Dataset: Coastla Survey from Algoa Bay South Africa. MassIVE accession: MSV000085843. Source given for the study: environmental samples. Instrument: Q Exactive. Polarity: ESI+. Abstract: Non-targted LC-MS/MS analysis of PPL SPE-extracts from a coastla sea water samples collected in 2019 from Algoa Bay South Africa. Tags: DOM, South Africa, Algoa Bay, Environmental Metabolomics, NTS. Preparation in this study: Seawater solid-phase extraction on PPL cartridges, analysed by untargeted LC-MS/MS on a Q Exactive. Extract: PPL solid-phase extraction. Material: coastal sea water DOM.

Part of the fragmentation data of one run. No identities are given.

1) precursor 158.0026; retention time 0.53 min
'78.9974': 26 | '97.0078': 58 | '106.9920': 100 | '125.0023': 94

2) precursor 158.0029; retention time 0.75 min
'78.9976': 23 | '97.0079': 58 | '106.9922': 92 | '125.0025': 100

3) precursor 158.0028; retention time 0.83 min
'78.9976': 22 | '97.0080': 57 | '106.9922': 91 | '125.0026': 100

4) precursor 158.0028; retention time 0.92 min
'78.9975': 24 | '97.0079': 59 | '106.9922': 93 | '125.0025': 100

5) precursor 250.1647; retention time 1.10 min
'104.1073': 6 | '126.0552': 4 | '138.0548': 8 | '224.9270': 8 | '226.9228': 19 | '232.1078': 100 | '250.1645': 62

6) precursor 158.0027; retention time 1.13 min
'78.9976': 22 | '97.0080': 58 | '98.0968': 4 | '106.9922': 89 | '125.0026': 100

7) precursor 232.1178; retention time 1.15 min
'83.0497': 31 | '84.0449': 24 | '95.0496': 100 | '97.0651': 15 | '98.0605': 15 | '104.0710': 14 | '110.0603': 22 | '111.0443': 23 | '125.0598': 34 | '126.0551': 30 | '128.0707': 24 | '137.0597': 26 | '140.0707': 16 | '154.0863': 28 | '155.0704': 65 | '172.0969': 20 | '208.9548': 62 | '214.1076': 66

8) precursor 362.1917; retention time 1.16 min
'82.0658': 23 | '97.0655': 8 | '108.0812': 22 | '110.0602': 13 | '124.0755': 14 | '134.0598': 22 | '152.0700': 25 | '166.0864': 9 | '176.0708': 12 | '194.0810': 33 | '195.0656': 10 | '212.0913': 17 | '230.1025': 9 | '303.1550': 11 | '304.1389': 100 | '313.1408': 10 | '345.1649': 27 | '362.1963': 84

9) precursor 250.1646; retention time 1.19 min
'138.0548': 7 | '224.9270': 8 | '226.9226': 17 | '232.1078': 100 | '250.1642': 51

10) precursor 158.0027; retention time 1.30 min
'78.9976': 23 | '97.0080': 57 | '98.0968': 4 | '106.9922': 89 | '125.0026': 100

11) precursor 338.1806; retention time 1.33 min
'87.0446': 45 | '88.0764': 15 | '98.0604': 27 | '99.0446': 14 | '100.0764': 11 | '110.0605': 10 | '118.0866': 14 | '128.0711': 11 | '130.0863': 100 | '144.1021': 11 | '146.0816': 13 | '160.0968': 47 | '174.1128': 16 | '288.1432': 10 | '302.1598': 14 | '306.1538': 17 | '320.1703': 95 | '338.1770': 95

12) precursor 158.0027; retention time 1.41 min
'78.9976': 22 | '97.0080': 57 | '106.9922': 88 | '125.0026': 100

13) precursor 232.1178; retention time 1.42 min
'83.0497': 48 | '84.0450': 31 | '85.0290': 37 | '95.0496': 24 | '102.0554': 33 | '104.0709': 29 | '111.0443': 69 | '126.0552': 30 | '128.0706': 57 | '129.0547': 27 | '140.0706': 27 | '154.0862': 31 | '172.0970': 24 | '187.1439': 30 | '190.0963': 25 | '208.9548': 39 | '214.1072': 49 | '232.1139': 100

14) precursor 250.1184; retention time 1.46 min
'84.0450': 4 | '90.0919': 6 | '98.0604': 2 | '111.0444': 3 | '126.0549': 8 | '138.0550': 4 | '140.0705': 6 | '168.0654': 4 | '182.0809': 3 | '200.0917': 3 | '205.0966': 2 | '224.9268': 3 | '226.9229': 6 | '232.1079': 52 | '233.0916': 3 | '250.1172': 100

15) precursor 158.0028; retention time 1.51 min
'78.9976': 22 | '97.0080': 59 | '106.9922': 89 | '125.0026': 100

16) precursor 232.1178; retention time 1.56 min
'83.0497': 45 | '84.0449': 36 | '95.0496': 26 | '98.0603': 25 | '102.0552': 46 | '104.0708': 26 | '110.0605': 28 | '111.0443': 100 | '126.0550': 47 | '128.0706': 68 | '129.0549': 24 | '138.0549': 33 | '140.0704': 33 | '173.0712': 21 | '190.0962': 31 | '196.0965': 21 | '208.9550': 34 | '214.1083': 39

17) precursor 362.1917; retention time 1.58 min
'86.0970': 40 | '110.0604': 64 | '124.0759': 43 | '128.0708': 44 | '134.0604': 53 | '152.0711': 49 | '177.0664': 36 | '193.0977': 41 | '194.0813': 100 | '203.0823': 37 | '210.0763': 57 | '212.0916': 63 | '235.1076': 57 | '236.0923': 65 | '253.1172': 40 | '303.1557': 72 | '344.1830': 61 | '345.1662': 93

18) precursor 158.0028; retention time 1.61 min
'78.9976': 22 | '97.0080': 56 | '106.9922': 91 | '125.0026': 100

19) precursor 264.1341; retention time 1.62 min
'104.0710': 3 | '111.0443': 4 | '126.0553': 3 | '232.1077': 72 | '246.1143': 4 | '247.1085': 3 | '264.1305': 100

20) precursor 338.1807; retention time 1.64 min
'84.0448': 17 | '86.0606': 15 | '98.0604': 35 | '100.0761': 13 | '102.0551': 14 | '110.0603': 14 | '112.0759': 13 | '118.0864': 79 | '130.0864': 26 | '142.0863': 20 | '144.1019': 18 | '146.0811': 27 | '160.0968': 100 | '251.0812': 68 | '265.0963': 30 | '306.1543': 80 | '320.1196': 17 | '320.1665': 30

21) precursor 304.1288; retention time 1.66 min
'98.0604': 15 | '107.0494': 12 | '109.0763': 34 | '124.0870': 80 | '126.1027': 10 | '153.0657': 5 | '170.0923': 54 | '255.1708': 4 | '258.1236': 20 | '260.1398': 8 | '273.1809': 4 | '286.1180': 9 | '286.1757': 4 | '286.2132': 6 | '304.1274': 100

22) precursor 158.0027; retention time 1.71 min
'78.9976': 21 | '97.0080': 59 | '106.9923': 86 | '125.0026': 100 | '140.1433': 5

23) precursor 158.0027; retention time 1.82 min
'78.9976': 22 | '97.0080': 57 | '106.9922': 91 | '125.0026': 100

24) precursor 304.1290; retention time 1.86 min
'98.0604': 6 | '107.0495': 8 | '109.0763': 11 | '124.0871': 100 | '170.0923': 52 | '258.1237': 21 | '286.1179': 5 | '304.1270': 57

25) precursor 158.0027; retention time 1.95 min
'78.9976': 22 | '97.0080': 60 | '106.9923': 93 | '125.0026': 100

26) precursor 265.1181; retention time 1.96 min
'97.0289': 3 | '102.0555': 10 | '122.0712': 4 | '123.0801': 3 | '149.0824': 5 | '159.0807': 3 | '166.0862': 3 | '203.1183': 8 | '205.1020': 5 | '219.1135': 9 | '219.1382': 4 | '220.0978': 3 | '221.1277': 6 | '229.0973': 3 | '247.0724': 4 | '247.1079': 29 | '247.1334': 3 | '265.1205': 100

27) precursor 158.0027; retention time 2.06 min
'78.9976': 21 | '97.0080': 57 | '98.0604': 5 | '106.9923': 90 | '125.0026': 100 | '130.0652': 4 | '140.1433': 5

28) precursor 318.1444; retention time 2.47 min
'96.0687': 6 | '107.0494': 13 | '109.0764': 5 | '124.0871': 100 | '167.0816': 15 | '184.1080': 62 | '258.1237': 28 | '286.1180': 6 | '300.1320': 4 | '318.1425': 92

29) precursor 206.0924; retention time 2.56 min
'94.0656': 12 | '118.0654': 18 | '119.0606': 90 | '136.0869': 70 | '160.0864': 4 | '164.0698': 5 | '178.0981': 10 | '188.0655': 5 | '188.0833': 7 | '188.1046': 5 | '189.0660': 13 | '206.0905': 100

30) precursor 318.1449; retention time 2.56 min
'96.0686': 5 | '107.0494': 11 | '109.0763': 5 | '124.0871': 100 | '135.0553': 4 | '167.0815': 15 | '184.1081': 59 | '258.1236': 27 | '286.1183': 7 | '300.1317': 5 | '318.1426': 90

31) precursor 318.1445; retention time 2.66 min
'83.0609': 3 | '96.0689': 4 | '107.0496': 9 | '109.0763': 3 | '124.0872': 61 | '135.0552': 3 | '167.0816': 13 | '184.1082': 44 | '258.1243': 19 | '286.1187': 9 | '300.0967': 3 | '300.1316': 6 | '301.1191': 3 | '318.1423': 100

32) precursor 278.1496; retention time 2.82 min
'118.1229': 2 | '126.0548': 2 | '186.1027': 11 | '204.1019': 23 | '214.0979': 9 | '232.1343': 2 | '246.1239': 41 | '260.1007': 3 | '260.1299': 5 | '261.1248': 2 | '278.1471': 100

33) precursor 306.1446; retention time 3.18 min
'83.0496': 1 | '120.0446': 1 | '139.0863': 1 | '187.0507': 2 | '232.1101': 3 | '246.1208': 1 | '256.1087': 2 | '260.1300': 2 | '260.1656': 1 | '261.1234': 2 | '270.1140': 1 | '274.1175': 1 | '288.1281': 4 | '288.1636': 2 | '289.1185': 2 | '290.1136': 1 | '291.1212': 18 | '306.1436': 100

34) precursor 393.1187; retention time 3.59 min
'157.0762': 5 | '169.0757': 8 | '197.0713': 4 | '214.0736': 7 | '274.0966': 5 | '302.0919': 34 | '329.1378': 4 | '334.0823': 6 | '335.0890': 4 | '346.0819': 13 | '347.1131': 5 | '357.1332': 4 | '375.1082': 100 | '375.1492': 10 | '376.1438': 4 | '393.1179': 33

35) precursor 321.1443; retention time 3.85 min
'108.0447': 14 | '138.0549': 4 | '140.0705': 11 | '150.0549': 6 | '182.0812': 22 | '217.0757': 19 | '277.0969': 100 | '289.0605': 19 | '289.1172': 9 | '303.1312': 12 | '303.1675': 4 | '321.1431': 54

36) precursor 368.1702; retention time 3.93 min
'227.1064': 16 | '241.1224': 15 | '245.1175': 18 | '259.1324': 13 | '269.1168': 17 | '287.1279': 35 | '305.1387': 29 | '308.1393': 27 | '315.1230': 32 | '315.1591': 12 | '321.0859': 20 | '333.0967': 14 | '333.1335': 60 | '350.1197': 18 | '350.1630': 28 | '351.1071': 17 | '351.1446': 59 | '368.1749': 100

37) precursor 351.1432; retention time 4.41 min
'109.0651': 18 | '135.0805': 17 | '161.0958': 17 | '199.1116': 21 | '203.1061': 16 | '213.1270': 17 | '227.1061': 22 | '241.1217': 18 | '245.1177': 20 | '287.1290': 26 | '291.1258': 17 | '305.1407': 20 | '315.1238': 20 | '315.1596': 17 | '319.1283': 44 | '333.1372': 42 | '333.1753': 19 | '351.1478': 100

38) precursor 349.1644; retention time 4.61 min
'109.0649': 39 | '145.1013': 37 | '173.0961': 42 | '183.1164': 35 | '211.1116': 37 | '215.1060': 47 | '225.1272': 42 | '229.1211': 42 | '243.1369': 38 | '257.1185': 38 | '271.1336': 49 | '285.1137': 36 | '285.1490': 56 | '303.1245': 44 | '313.1449': 47 | '317.1495': 45 | '331.1203': 67 | '331.1580': 100

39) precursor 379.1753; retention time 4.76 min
'135.0804': 18 | '199.1116': 18 | '227.1067': 18 | '241.1217': 18 | '255.1019': 17 | '255.1380': 18 | '273.1133': 17 | '297.1485': 24 | '301.1084': 40 | '315.1241': 21 | '315.1593': 22 | '333.1346': 24 | '343.1181': 22 | '343.1550': 24 | '348.1342': 30 | '361.1294': 53 | '361.1676': 45 | '379.1799': 100

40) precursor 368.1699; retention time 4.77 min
'227.1066': 19 | '241.1216': 19 | '245.1175': 25 | '259.1326': 26 | '269.1177': 25 | '273.1129': 19 | '287.1284': 54 | '287.1646': 19 | '304.1192': 21 | '305.0959': 25 | '305.1386': 62 | '315.1230': 37 | '315.1595': 30 | '333.1338': 100 | '333.1707': 35 | '350.1632': 29 | '351.1438': 100 | '368.1737': 56

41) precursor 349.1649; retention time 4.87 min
'109.0651': 18 | '133.1013': 15 | '157.1012': 18 | '161.0958': 16 | '187.1116': 17 | '211.1116': 16 | '215.1062': 19 | '225.1273': 22 | '229.1210': 21 | '243.1374': 30 | '271.1337': 19 | '285.1486': 30 | '303.1248': 19 | '303.1604': 18 | '313.1440': 27 | '331.1213': 30 | '331.1570': 41 | '349.1681': 100

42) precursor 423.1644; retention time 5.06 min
'107.0857': 36 | '109.0652': 45 | '133.1011': 34 | '135.0806': 39 | '161.0958': 39 | '173.0962': 35 | '187.1115': 35 | '189.0906': 37 | '229.1224': 34 | '299.1284': 43 | '359.1496': 60 | '377.1596': 46 | '387.1364': 41 | '387.1871': 43 | '388.1397': 36 | '405.1513': 73 | '406.1487': 61 | '423.1581': 100

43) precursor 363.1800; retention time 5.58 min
'157.1012': 24 | '159.0805': 24 | '215.1066': 30 | '225.1274': 24 | '229.1220': 31 | '239.1425': 24 | '257.1170': 27 | '271.1330': 26 | '281.1536': 24 | '285.1487': 27 | '299.1280': 31 | '299.1642': 44 | '317.1389': 30 | '317.1750': 24 | '327.1594': 36 | '345.1333': 44 | '345.1709': 55 | '363.1837': 100

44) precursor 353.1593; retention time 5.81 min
'107.0859': 42 | '109.0651': 45 | '135.0805': 53 | '187.1118': 47 | '201.1272': 45 | '215.1066': 48 | '229.1225': 56 | '243.1374': 46 | '247.1320': 48 | '257.1170': 44 | '275.1281': 58 | '276.0656': 44 | '289.1441': 62 | '307.1529': 52 | '317.1382': 59 | '317.1748': 45 | '335.1494': 76 | '353.1548': 100

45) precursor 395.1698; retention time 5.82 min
'109.0652': 30 | '119.0858': 29 | '123.0807': 32 | '135.0803': 30 | '151.0753': 30 | '173.0962': 33 | '229.1218': 31 | '271.1311': 33 | '299.1257': 30 | '313.1410': 32 | '317.1363': 36 | '331.1512': 48 | '349.1626': 30 | '359.1462': 41 | '360.1479': 30 | '377.1578': 64 | '378.1578': 35 | '395.1659': 100

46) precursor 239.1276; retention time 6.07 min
'85.0289': 93 | '95.0860': 53 | '97.0652': 40 | '107.0858': 55 | '121.0650': 26 | '125.0962': 100 | '133.1012': 24 | '137.0961': 92 | '139.0753': 38 | '153.0909': 24 | '161.0960': 53 | '163.0752': 36 | '179.1064': 72 | '193.1221': 23 | '197.1170': 25 | '203.1065': 32 | '221.1169': 74 | '239.1245': 55

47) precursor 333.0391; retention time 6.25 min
'139.0122': 4 | '141.0279': 5 | '162.9701': 4 | '174.9703': 13 | '176.9857': 26 | '178.0229': 5 | '204.9807': 3 | '205.0338': 16 | '206.9962': 62 | '215.9965': 3 | '243.0073': 6 | '333.0397': 100

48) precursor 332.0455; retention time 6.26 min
'160.9732': 2 | '161.9765': 2 | '172.9732': 6 | '173.9766': 7 | '174.9888': 13 | '175.9922': 15 | '177.0294': 2 | '179.0265': 2 | '203.0368': 2 | '203.9876': 2 | '204.0404': 6 | '204.9993': 26 | '206.0028': 41 | '206.0345': 6 | '215.0030': 2 | '242.0136': 5 | '332.0453': 100

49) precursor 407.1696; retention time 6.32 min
'107.0859': 25 | '109.0651': 23 | '123.0806': 26 | '133.1012': 22 | '135.0804': 29 | '163.0752': 21 | '173.0959': 21 | '199.1119': 26 | '241.1223': 22 | '283.1331': 27 | '301.1440': 26 | '329.1387': 25 | '343.1535': 34 | '361.1641': 30 | '371.1852': 27 | '389.1593': 51 | '389.1971': 25 | '407.1685': 100

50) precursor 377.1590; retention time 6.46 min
'135.0804': 21 | '145.1011': 19 | '173.0959': 21 | '211.1120': 21 | '229.1215': 22 | '253.1224': 21 | '271.1330': 27 | '285.1487': 26 | '299.1280': 21 | '299.1643': 20 | '313.1433': 23 | '313.1802': 23 | '317.1396': 21 | '331.1541': 27 | '341.1750': 19 | '359.1486': 40 | '359.1856': 32 | '377.1578': 100

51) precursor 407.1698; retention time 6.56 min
'107.0859': 36 | '109.0651': 31 | '119.0858': 33 | '123.0806': 33 | '133.1011': 31 | '135.0805': 35 | '145.1013': 31 | '161.0959': 28 | '173.0960': 28 | '199.1116': 29 | '255.1378': 29 | '343.1535': 33 | '343.1906': 29 | '361.1628': 36 | '371.1862': 30 | '389.1595': 54 | '389.1967': 40 | '407.1683': 100

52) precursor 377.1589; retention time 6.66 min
'107.0859': 22 | '109.0650': 22 | '119.0858': 22 | '157.1008': 26 | '211.1120': 22 | '225.1273': 22 | '253.1221': 27 | '271.1328': 25 | '285.1481': 28 | '299.1277': 28 | '299.1636': 25 | '313.1425': 23 | '313.1795': 25 | '331.1534': 34 | '341.1748': 28 | '359.1479': 39 | '359.1853': 44 | '377.1569': 100

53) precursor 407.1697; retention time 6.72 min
'109.0651': 32 | '119.0857': 27 | '133.1012': 28 | '135.0806': 29 | '149.0961': 30 | '173.0959': 30 | '177.0908': 29 | '241.1224': 26 | '301.1435': 26 | '311.1643': 26 | '329.1388': 30 | '343.1537': 27 | '343.1908': 27 | '361.1617': 28 | '371.1848': 29 | '389.1584': 41 | '389.1964': 45 | '407.1683': 100

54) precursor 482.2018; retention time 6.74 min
'107.0859': 35 | '123.0805': 35 | '133.1013': 39 | '165.0912': 40 | '173.0958': 38 | '341.1732': 36 | '373.1633': 36 | '383.1878': 39 | '387.1362': 38 | '401.1574': 48 | '401.2013': 77 | '419.1591': 55 | '419.2084': 50 | '429.1948': 72 | '447.1586': 64 | '447.2111': 100 | '465.1638': 72 | '465.2187': 37

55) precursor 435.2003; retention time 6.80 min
'95.0860': 25 | '107.0857': 32 | '109.0651': 29 | '109.1015': 25 | '119.0856': 34 | '121.1014': 27 | '123.0806': 35 | '133.1014': 31 | '145.1013': 32 | '149.0961': 33 | '157.1010': 26 | '161.0962': 26 | '173.0960': 28 | '311.1641': 26 | '371.1847': 32 | '399.1787': 28 | '417.1909': 44 | '435.2061': 100

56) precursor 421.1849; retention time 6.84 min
'95.0859': 35 | '107.0858': 39 | '109.0651': 32 | '119.0857': 41 | '121.1013': 30 | '123.0806': 35 | '133.1012': 38 | '135.0804': 41 | '145.1012': 32 | '149.0959': 31 | '173.0963': 33 | '187.1117': 31 | '189.0905': 31 | '343.1536': 34 | '375.1798': 32 | '385.1602': 30 | '403.1710': 51 | '421.1821': 100

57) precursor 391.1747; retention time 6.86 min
'107.0858': 17 | '109.0652': 18 | '119.0857': 19 | '123.0806': 20 | '135.0805': 18 | '145.1013': 18 | '149.0234': 49 | '157.1010': 20 | '267.1384': 19 | '271.1335': 19 | '285.1489': 22 | '299.1649': 18 | '313.1439': 23 | '327.1595': 31 | '345.1701': 28 | '373.1643': 44 | '373.2029': 27 | '391.1737': 100

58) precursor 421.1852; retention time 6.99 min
'95.0860': 32 | '107.0858': 30 | '109.0652': 32 | '119.0857': 37 | '121.1012': 30 | '123.0808': 34 | '133.1010': 28 | '135.0804': 30 | '145.1013': 26 | '149.0960': 28 | '161.0961': 27 | '173.0962': 33 | '175.1115': 26 | '297.1469': 29 | '357.1673': 33 | '375.1783': 28 | '403.1703': 48 | '421.1828': 100

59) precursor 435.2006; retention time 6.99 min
'107.0859': 51 | '109.0651': 49 | '119.0858': 45 | '121.1013': 43 | '123.0807': 41 | '133.1010': 43 | '135.0805': 41 | '149.0959': 38 | '161.0961': 44 | '173.0957': 38 | '215.1065': 37 | '311.1641': 38 | '339.1595': 37 | '371.1856': 54 | '389.1978': 46 | '399.1771': 37 | '417.1901': 65 | '435.2062': 100

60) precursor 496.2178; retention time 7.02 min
'119.0857': 46 | '121.1011': 42 | '123.0806': 49 | '133.1013': 43 | '135.0803': 42 | '149.0961': 46 | '159.1165': 41 | '177.0910': 49 | '401.1529': 44 | '415.1656': 52 | '415.2213': 45 | '433.1816': 84 | '443.2140': 56 | '447.1556': 42 | '461.1772': 100 | '461.2334': 70 | '479.1870': 66 | '496.2125': 56

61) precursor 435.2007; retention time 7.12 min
'95.0862': 41 | '107.0859': 60 | '109.0653': 47 | '119.0858': 48 | '121.1014': 54 | '123.0807': 52 | '133.1012': 44 | '135.0804': 51 | '149.0962': 45 | '157.1011': 39 | '161.0958': 42 | '173.0959': 44 | '175.1120': 39 | '357.1703': 38 | '371.1832': 40 | '399.1756': 45 | '417.1887': 65 | '435.2060': 100

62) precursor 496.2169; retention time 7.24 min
'95.0859': 56 | '107.0857': 73 | '109.0651': 51 | '119.0856': 54 | '121.1013': 56 | '123.0806': 52 | '133.1013': 62 | '135.0806': 52 | '161.0957': 48 | '173.0960': 50 | '175.1116': 47 | '415.1628': 49 | '415.2195': 67 | '433.1779': 80 | '443.2121': 74 | '461.1763': 100 | '461.2313': 87 | '479.1834': 86

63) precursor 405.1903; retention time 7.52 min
'95.0860': 19 | '107.0859': 29 | '109.0652': 21 | '119.0856': 23 | '121.1012': 20 | '133.1011': 22 | '135.0804': 20 | '145.1012': 20 | '157.1011': 20 | '173.0960': 22 | '285.1483': 22 | '299.1637': 22 | '327.1588': 29 | '341.1744': 25 | '345.1697': 20 | '359.1855': 24 | '387.1792': 41 | '405.1890': 100

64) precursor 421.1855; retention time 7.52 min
'95.0860': 34 | '107.0858': 38 | '109.0650': 33 | '119.0858': 36 | '121.1013': 36 | '123.0806': 36 | '133.1011': 36 | '135.0804': 36 | '145.1011': 34 | '159.1167': 31 | '161.0960': 37 | '173.0961': 31 | '175.1114': 33 | '343.1536': 33 | '357.1692': 31 | '403.1644': 37 | '403.2189': 37 | '421.1792': 100

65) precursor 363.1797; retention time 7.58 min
'107.0858': 31 | '119.0856': 25 | '135.0804': 29 | '159.1167': 25 | '187.1115': 28 | '215.1067': 27 | '233.1162': 32 | '243.1377': 33 | '257.1535': 31 | '285.1484': 44 | '299.1643': 35 | '303.1594': 29 | '317.1746': 35 | '327.1584': 27 | '331.1537': 27 | '345.1694': 53 | '345.2064': 25 | '363.1788': 100

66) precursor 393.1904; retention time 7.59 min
'107.0859': 32 | '119.0856': 32 | '121.1013': 32 | '135.0804': 34 | '145.1012': 29 | '149.0962': 29 | '159.1166': 28 | '171.1166': 29 | '255.1375': 29 | '269.1537': 31 | '301.1436': 30 | '315.1592': 44 | '329.1747': 32 | '347.1852': 31 | '357.1693': 28 | '361.1648': 28 | '375.1777': 50 | '393.1893': 100

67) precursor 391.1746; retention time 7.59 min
'93.0704': 25 | '107.0859': 27 | '109.0651': 23 | '119.0857': 25 | '133.1012': 26 | '135.0806': 25 | '149.0233': 67 | '267.1382': 25 | '285.1486': 26 | '313.1437': 26 | '327.1587': 24 | '327.1955': 23 | '331.1535': 24 | '345.1695': 25 | '355.1925': 25 | '373.1637': 34 | '373.2010': 40 | '391.1727': 100

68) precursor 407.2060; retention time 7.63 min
'95.0859': 83 | '107.0859': 91 | '109.0651': 75 | '119.0857': 79 | '121.1013': 73 | '133.1011': 83 | '135.0805': 79 | '145.1011': 73 | '159.1165': 68 | '161.0960': 75 | '165.0909': 67 | '173.0962': 74 | '241.1222': 73 | '269.1536': 77 | '329.1751': 84 | '343.1914': 71 | '371.1847': 68 | '389.1973': 100

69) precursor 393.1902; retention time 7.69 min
'95.0860': 38 | '107.0858': 35 | '109.0652': 34 | '119.0857': 36 | '123.0808': 30 | '133.1011': 32 | '135.0804': 34 | '161.0957': 30 | '213.1272': 32 | '255.1378': 35 | '269.1537': 32 | '297.1482': 32 | '315.1590': 43 | '329.1746': 31 | '333.1697': 31 | '347.1856': 31 | '375.1786': 56 | '393.1886': 100

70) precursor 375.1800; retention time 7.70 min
'95.0859': 18 | '107.0858': 20 | '109.0651': 17 | '119.0857': 20 | '123.0806': 19 | '135.0802': 18 | '171.1168': 19 | '241.1212': 17 | '255.1381': 20 | '269.1533': 22 | '297.1486': 27 | '311.1640': 23 | '315.1590': 23 | '329.1742': 29 | '339.1587': 18 | '357.1692': 38 | '357.2063': 25 | '375.1785': 100

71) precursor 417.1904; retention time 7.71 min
'93.0705': 15 | '95.0861': 17 | '107.0858': 20 | '109.0652': 15 | '119.0857': 19 | '121.1014': 17 | '123.0807': 16 | '133.1012': 16 | '145.1011': 17 | '149.0963': 15 | '161.0959': 17 | '173.0960': 16 | '187.1115': 16 | '339.1587': 15 | '371.1839': 15 | '399.1751': 27 | '399.2251': 19 | '417.1890': 100

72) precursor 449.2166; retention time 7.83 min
'93.0703': 42 | '95.0860': 39 | '105.0701': 39 | '107.0859': 62 | '109.0651': 46 | '109.1015': 43 | '119.0858': 37 | '121.1015': 46 | '123.0806': 46 | '133.1013': 49 | '135.0805': 41 | '145.1014': 40 | '149.0961': 50 | '161.0959': 44 | '175.1118': 45 | '189.0911': 37 | '431.2047': 48 | '449.2225': 100

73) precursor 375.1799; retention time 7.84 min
'107.0858': 20 | '119.0856': 17 | '133.1011': 18 | '145.1013': 19 | '159.1170': 17 | '173.0962': 17 | '255.1375': 20 | '269.1537': 23 | '283.1691': 19 | '297.1485': 27 | '311.1638': 19 | '311.2003': 17 | '315.1593': 27 | '329.1743': 23 | '343.1541': 21 | '357.1694': 31 | '357.2061': 24 | '375.1786': 100

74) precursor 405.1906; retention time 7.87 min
'95.0859': 25 | '107.0858': 25 | '109.0651': 27 | '119.0856': 22 | '121.1013': 22 | '123.0805': 23 | '135.0803': 25 | '159.1164': 21 | '161.0961': 22 | '173.0960': 23 | '299.1647': 22 | '327.1595': 27 | '341.1746': 24 | '345.1699': 24 | '359.1856': 24 | '387.1791': 34 | '387.2179': 24 | '405.1891': 100
